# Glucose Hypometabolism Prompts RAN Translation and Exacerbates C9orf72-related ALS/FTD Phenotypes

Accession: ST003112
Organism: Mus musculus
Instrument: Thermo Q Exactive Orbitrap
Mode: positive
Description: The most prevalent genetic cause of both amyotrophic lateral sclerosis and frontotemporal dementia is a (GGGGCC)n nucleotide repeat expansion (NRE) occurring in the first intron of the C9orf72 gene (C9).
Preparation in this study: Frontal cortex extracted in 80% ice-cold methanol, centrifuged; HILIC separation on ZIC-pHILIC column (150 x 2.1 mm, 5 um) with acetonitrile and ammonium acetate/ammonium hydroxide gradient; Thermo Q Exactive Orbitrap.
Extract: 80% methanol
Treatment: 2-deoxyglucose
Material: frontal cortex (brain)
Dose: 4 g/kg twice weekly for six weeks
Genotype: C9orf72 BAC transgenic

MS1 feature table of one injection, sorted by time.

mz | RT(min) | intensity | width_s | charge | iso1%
146.980 | 10.57 | 4.3e5 | 13 | - | -
132.071 | 10.57 | 2.9e5 | 17 | - | -
161.128 | 10.57 | 2.1e5 | 13 | - | -
789.129 | 10.57 | 1.8e5 | 11 | 1 | 38
389.238 | 10.57 | 1.1e5 | 11 | - | -
158.117 | 10.57 | 9.8e4 | 43 | - | -
158.165 | 10.57 | 6.8e4 | 47 | - | -
291.118 | 10.57 | 6.7e4 | 13 | - | -
119.058 | 10.57 | 6.0e4 | 12 | - | -
213.123 | 10.57 | 5.6e4 | 10 | - | -
235.912 | 10.57 | 5.5e4 | 13 | - | -
126.066 | 10.57 | 5.2e4 | 28 | - | -
329.192 | 10.57 | 4.9e4 | 12 | - | -
160.133 | 10.57 | 3.4e4 | 13 | - | -
182.048 | 10.57 | 3.1e4 | 19 | - | -
134.064 | 10.59 | 2.0e5 | 11 | - | -
116.034 | 10.59 | 1.1e5 | 11 | - | -
87.055 | 10.59 | 1.1e5 | 12 | - | -
179.063 | 10.59 | 7.0e4 | 25 | - | -
157.060 | 10.59 | 5.0e4 | 12 | - | -
182.081 | 10.59 | 3.2e4 | 12 | - | -
278.145 | 10.59 | 3.1e4 | 7 | - | -
228.110 | 10.61 | 3.0e5 | 13 | - | -
522.202 | 10.61 | 3.0e5 | 12 | 1 | 21
104.067 | 10.61 | 2.7e5 | 9 | - | -
117.066 | 10.61 | 2.1e5 | 13 | - | -
73.789 | 10.61 | 2.1e5 | 11 | - | -
181.108 | 10.61 | 2.1e5 | 12 | - | -
291.154 | 10.61 | 2.0e5 | 11 | - | -
248.112 | 10.61 | 1.3e5 | 15 | - | -
73.788 | 10.61 | 8.4e4 | 11 | - | -
329.148 | 10.61 | 7.5e4 | 6 | - | -
204.134 | 10.61 | 7.1e4 | 18 | - | -
189.098 | 10.61 | 6.9e4 | 12 | - | -
130.045 | 10.61 | 6.9e4 | 11 | - | -
132.085 | 10.61 | 5.0e4 | 28 | - | -
122.071 | 10.61 | 4.4e4 | 6 | - | -
73.901 | 10.61 | 4.4e4 | 9 | - | -
346.207 | 10.61 | 4.1e4 | 13 | - | -
180.076 | 10.61 | 4.0e4 | 7 | - | -
236.123 | 10.63 | 2.2e5 | 11 | - | -
249.095 | 10.63 | 1.7e5 | 17 | - | -
686.097 | 10.63 | 1.5e5 | 11 | 1 | 22
206.077 | 10.63 | 1.2e5 | 54 | - | -
209.103 | 10.63 | 1.1e5 | 10 | - | -
164.082 | 10.63 | 7.9e4 | 12 | - | -
308.156 | 10.63 | 5.5e4 | 11 | - | -
163.071 | 10.63 | 5.3e4 | 9 | - | -
135.055 | 10.63 | 4.7e4 | 40 | - | -
228.097 | 10.63 | 4.5e4 | 15 | - | -
206.113 | 10.65 | 1.9e5 | 12 | - | -
438.200 | 10.65 | 1.6e5 | 10 | - | -
527.157 | 10.65 | 1.2e5 | 15 | - | -
175.107 | 10.65 | 1.1e5 | 25 | - | -
333.062 | 10.65 | 1.0e5 | 19 | - | -
216.050 | 10.65 | 9.4e4 | 10 | - | -
120.102 | 10.65 | 8.6e4 | 22 | - | -
186.123 | 10.65 | 8.0e4 | 28 | - | -
341.077 | 10.65 | 5.1e4 | 10 | - | -
542.067 | 10.65 | 5.0e4 | 12 | - | -
152.081 | 10.65 | 4.8e4 | 17 | - | -
145.985 | 10.65 | 4.7e4 | 12 | - | -
194.102 | 10.65 | 3.9e4 | 15 | - | -
113.090 | 10.65 | 3.4e4 | 11 | - | -
222.054 | 10.67 | 3.8e5 | 55 | - | -
227.104 | 10.67 | 1.6e5 | 13 | - | -
241.049 | 10.67 | 1.6e5 | 56 | - | -
879.170 | 10.67 | 1.1e5 | 11 | 1 | 51
362.131 | 10.67 | 6.1e4 | 11 | - | -
220.081 | 10.67 | 6.0e4 | 7 | - | -
442.168 | 10.67 | 5.8e4 | 6 | - | -
124.112 | 10.67 | 5.7e4 | 11 | - | -
383.216 | 10.67 | 4.5e4 | 16 | - | -
305.181 | 10.67 | 3.6e4 | 10 | - | -
153.102 | 10.67 | 3.3e4 | 15 | - | -
272.171 | 10.69 | 1.2e5 | 16 | - | -
156.069 | 10.69 | 8.6e4 | 18 | - | -
195.002 | 10.69 | 8.3e4 | 15 | - | -
288.118 | 10.69 | 7.6e4 | 18 | - | -
217.060 | 10.69 | 5.8e4 | 11 | - | -
134.071 | 10.69 | 4.5e4 | 15 | - | -
172.096 | 10.69 | 3.5e4 | 9 | - | -
431.118 | 10.71 | 4.3e5 | 10 | 1 | 14
132.072 | 10.71 | 2.0e5 | 12 | - | -
427.150 | 10.71 | 1.3e5 | 12 | - | -
146.081 | 10.71 | 1.2e5 | 15 | - | -
294.040 | 10.71 | 8.1e4 | 12 | - | -
173.020 | 10.71 | 7.5e4 | 12 | - | -
323.144 | 10.71 | 5.5e4 | 13 | - | -
157.097 | 10.71 | 5.5e4 | 24 | - | -
301.186 | 10.71 | 5.2e4 | 9 | - | -
212.084 | 10.71 | 4.8e4 | 13 | - | -
205.060 | 10.71 | 4.6e4 | 12 | - | -
646.173 | 10.71 | 4.6e4 | 5 | - | -
289.035 | 10.71 | 4.4e4 | 6 | - | -
140.081 | 10.71 | 4.2e4 | 28 | - | -
420.162 | 10.71 | 4.1e4 | 19 | - | -
246.145 | 10.73 | 2.1e5 | 11 | - | -
128.107 | 10.73 | 1.1e5 | 36 | - | -
119.089 | 10.73 | 1.0e5 | 15 | - | -
150.076 | 10.73 | 8.3e4 | 11 | - | -
84.081 | 10.73 | 5.6e4 | 19 | - | -
199.038 | 10.73 | 4.6e4 | 19 | - | -
157.133 | 10.73 | 4.2e4 | 29 | - | -
161.117 | 10.73 | 4.0e4 | 13 | - | -
387.245 | 10.73 | 3.2e4 | 10 | - | -
257.124 | 10.73 | 3.1e4 | 6 | - | -
132.072 | 10.75 | 2.2e5 | 25 | - | -
453.100 | 10.75 | 1.3e5 | 9 | - | -
172.116 | 10.75 | 9.4e4 | 35 | - | -
254.018 | 10.75 | 9.1e4 | 10 | - | -
341.192 | 10.75 | 7.4e4 | 11 | - | -
129.102 | 10.75 | 6.2e4 | 27 | - | -
146.165 | 10.75 | 5.8e4 | 16 | - | -
250.050 | 10.75 | 5.4e4 | 16 | - | -
360.140 | 10.75 | 5.4e4 | 10 | - | -
227.086 | 10.75 | 5.3e4 | 16 | - | -
191.163 | 10.75 | 4.6e4 | 24 | - | -
170.081 | 10.75 | 4.3e4 | 15 | - | -
207.076 | 10.75 | 4.2e4 | 7 | - | -
401.213 | 10.75 | 3.3e4 | 9 | - | -
185.092 | 10.75 | 3.2e4 | 21 | - | -
312.177 | 10.77 | 1.2e5 | 13 | - | -
303.050 | 10.77 | 9.7e4 | 11 | - | -
434.223 | 10.77 | 9.6e4 | 12 | - | -
231.064 | 10.77 | 9.3e4 | 12 | - | -
167.081 | 10.77 | 9.3e4 | 28 | - | -
365.104 | 10.77 | 8.5e4 | 10 | - | -
132.065 | 10.77 | 7.3e4 | 29 | - | -
333.187 | 10.77 | 6.8e4 | 12 | - | -
168.076 | 10.77 | 6.7e4 | 17 | - | -
126.091 | 10.77 | 5.2e4 | 13 | - | -
156.101 | 10.77 | 4.7e4 | 6 | - | -
248.135 | 10.77 | 4.3e4 | 11 | - | -
115.050 | 10.77 | 4.1e4 | 17 | - | -
180.101 | 10.77 | 4.1e4 | 16 | - | -
262.141 | 10.77 | 4.0e4 | 13 | - | -
156.066 | 10.77 | 3.8e4 | 12 | - | -
145.133 | 10.77 | 3.5e4 | 25 | - | -
332.561 | 10.79 | 4.4e5 | 18 | - | -
105.042 | 10.79 | 3.5e5 | 28 | - | -
88.039 | 10.79 | 2.6e5 | 12 | - | -
320.036 | 10.79 | 2.4e5 | 8 | - | -
402.143 | 10.79 | 1.6e5 | 12 | - | -
250.093 | 10.79 | 1.5e5 | 14 | - | -
270.108 | 10.79 | 1.3e5 | 10 | - | -
260.026 | 10.79 | 1.2e5 | 11 | - | -
164.091 | 10.79 | 1.1e5 | 19 | - | -
284.171 | 10.79 | 9.7e4 | 8 | - | -
473.118 | 10.79 | 9.6e4 | 8 | - | -
389.177 | 10.79 | 9.2e4 | 10 | - | -
184.027 | 10.79 | 7.4e4 | 6 | - | -
100.112 | 10.79 | 7.3e4 | 22 | - | -
233.149 | 10.79 | 7.0e4 | 10 | - | -
305.048 | 10.79 | 7.0e4 | 6 | - | -
139.050 | 10.79 | 6.7e4 | 16 | - | -
198.168 | 10.79 | 6.7e4 | 16 | - | -
128.081 | 10.79 | 6.6e4 | 16 | - | -
169.985 | 10.79 | 6.3e4 | 23 | - | -
304.174 | 10.79 | 5.5e4 | 22 | - | -
610.182 | 10.79 | 5.1e4 | 27 | - | -
169.097 | 10.79 | 5.1e4 | 52 | - | -
189.098 | 10.79 | 4.7e4 | 6 | - | -
290.268 | 10.79 | 3.9e4 | 23 | - | -
112.087 | 10.81 | 4.7e5 | 123 | - | -
198.084 | 10.81 | 3.9e5 | 7 | - | -
157.073 | 10.81 | 3.7e5 | 10 | - | -
170.092 | 10.81 | 3.6e5 | 36 | - | -
194.084 | 10.81 | 2.9e5 | 23 | - | -
121.068 | 10.81 | 2.8e5 | 5 | - | -
132.082 | 10.81 | 2.5e5 | 34 | - | -
234.076 | 10.81 | 2.3e5 | 14 | - | -
111.074 | 10.81 | 2.3e5 | 10 | - | -
350.100 | 10.81 | 2.1e5 | 10 | - | -
268.103 | 10.81 | 2.0e5 | 18 | - | -
185.103 | 10.81 | 1.6e5 | 12 | - | -
113.071 | 10.81 | 1.6e5 | 18 | - | -
90.091 | 10.81 | 1.5e5 | 52 | - | -
298.096 | 10.81 | 1.4e5 | 12 | - | -
177.100 | 10.81 | 9.9e4 | 10 | - | -
270.147 | 10.81 | 9.6e4 | 16 | - | -
200.102 | 10.81 | 9.4e4 | 13 | - | -
230.102 | 10.81 | 9.3e4 | 14 | - | -
342.072 | 10.81 | 8.1e4 | 10 | - | -
205.104 | 10.81 | 7.4e4 | 12 | - | -
327.007 | 10.81 | 7.3e4 | 23 | - | -
234.096 | 10.81 | 7.1e4 | 8 | - | -
72.081 | 10.81 | 6.7e4 | 34 | - | -
260.134 | 10.81 | 6.7e4 | 10 | - | -
318.176 | 10.81 | 6.5e4 | 12 | - | -
178.082 | 10.81 | 6.4e4 | 7 | - | -
160.096 | 10.81 | 6.2e4 | 8 | - | -
290.065 | 10.81 | 6.0e4 | 5 | - | -
151.086 | 10.81 | 5.8e4 | 31 | - | -
107.047 | 10.81 | 5.4e4 | 8 | - | -
244.165 | 10.81 | 5.0e4 | 12 | - | -
127.050 | 10.81 | 4.9e4 | 31 | - | -
225.072 | 10.81 | 4.4e4 | 27 | - | -
185.589 | 10.81 | 4.4e4 | 8 | - | -
145.060 | 10.81 | 4.3e4 | 13 | - | -
